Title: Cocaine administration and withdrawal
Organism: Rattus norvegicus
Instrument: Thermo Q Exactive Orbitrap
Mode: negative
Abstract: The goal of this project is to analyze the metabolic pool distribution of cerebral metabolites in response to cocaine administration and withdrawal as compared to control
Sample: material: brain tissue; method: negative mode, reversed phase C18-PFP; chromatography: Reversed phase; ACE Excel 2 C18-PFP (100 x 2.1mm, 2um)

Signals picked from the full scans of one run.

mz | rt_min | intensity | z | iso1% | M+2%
876.3 | 5.45 | 1.1e5 | - | - | -
903.4 | 5.45 | 5.1e4 | - | - | -
459.5 | 5.45 | 4.1e4 | - | - | -
896.7 | 5.46 | 4.1e4 | - | - | -
267.3 | 5.46 | 1.6e5 | 1 | 22 | -
498.3 | 5.46 | 1.5e5 | 1 | 28 | 12
890.1 | 5.46 | 1.2e5 | - | - | -
537.2 | 5.46 | 1.0e5 | - | - | -
626.9 | 5.46 | 9.7e4 | 1 | 28 | -
536.5 | 5.46 | 8.7e4 | - | - | -
548.7 | 5.46 | 6.6e4 | - | - | -
355.3 | 5.46 | 4.3e4 | - | - | -
632.8 | 5.46 | 4.3e4 | - | - | -
718.6 | 5.46 | 4.1e4 | 1 | 56 | -
415.2 | 5.46 | 3.8e4 | - | - | -
281.3 | 5.47 | 8.2e7 | 1 | 18 | 2
562.9 | 5.47 | 1.0e7 | 1 | 35 | 7
562.1 | 5.47 | 2.3e6 | - | - | -
326.9 | 5.47 | 1.2e6 | 1 | 29 | -
314.1 | 5.47 | 1.7e5 | - | - | -
874.7 | 5.47 | 1.2e5 | - | - | -
585.5 | 5.47 | 1.0e5 | - | - | -
365.0 | 5.47 | 9.8e4 | - | - | -
684.9 | 5.47 | 5.5e4 | - | - | -
841.0 | 5.47 | 4.9e4 | - | - | -
450.3 | 5.47 | 4.7e4 | - | - | -
774.6 | 5.47 | 4.5e4 | - | - | -
646.6 | 5.48 | 2.9e5 | 1 | 50 | -
560.4 | 5.48 | 1.0e5 | - | - | -
727.3 | 5.48 | 6.1e4 | - | - | -
379.2 | 5.48 | 4.9e4 | - | - | -
928.3 | 5.48 | 3.9e4 | - | - | -
728.6 | 5.48 | 3.7e4 | - | - | -
640.4 | 5.48 | 2.1e5 | - | - | -
612.9 | 5.48 | 1.7e5 | 1 | 31 | 11
878.4 | 5.48 | 6.3e4 | 1 | 34 | -
760.7 | 5.48 | 4.3e4 | - | - | -
552.1 | 5.48 | 4.1e4 | - | - | -
269.3 | 5.49 | 3.0e6 | 1 | 20 | 2
331.3 | 5.49 | 2.2e6 | 1 | 24 | -
